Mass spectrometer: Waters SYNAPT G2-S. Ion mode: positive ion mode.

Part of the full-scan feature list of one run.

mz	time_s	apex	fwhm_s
190.086	46	7.2e3	8
330.173	46	4.9e3	3
153.090	46	4.0e3	6
151.123	46	3.7e3	4
172.076	46	3.6e3	6
149.060	46	3.5e3	5
223.169	46	3.4e3	3
162.091	46	3.1e3	5
203.118	46	2.9e3	4
234.124	46	2.8e3	9
123.092	46	2.8e3	8
207.113	46	2.7e3	4
195.113	46	2.5e3	6
384.273	47	4.3e4	3
168.113	47	2.9e4	5
136.062	47	1.3e4	3
219.138	47	1.3e4	5
166.050	47	1.2e4	3
174.092	47	9.5e3	4
151.112	47	9.4e3	5
365.156	47	8.3e3	3
123.055	47	8.1e3	5
283.175	47	8.0e3	3
175.126	47	7.7e3	3
126.022	47	7.7e3	4
133.086	47	7.1e3	6
154.097	47	6.5e3	3
189.102	47	6.2e3	4
262.111	47	6.1e3	7
237.123	47	6.0e3	4
281.106	47	6.0e3	3
379.167	47	5.8e3	3
205.122	47	5.8e3	4
349.183	47	5.7e3	4
121.101	47	5.7e3	4
268.154	47	5.7e3	4
108.044	47	5.7e3	24
305.156	47	5.6e3	3
235.107	47	5.3e3	3
193.158	47	5.1e3	3
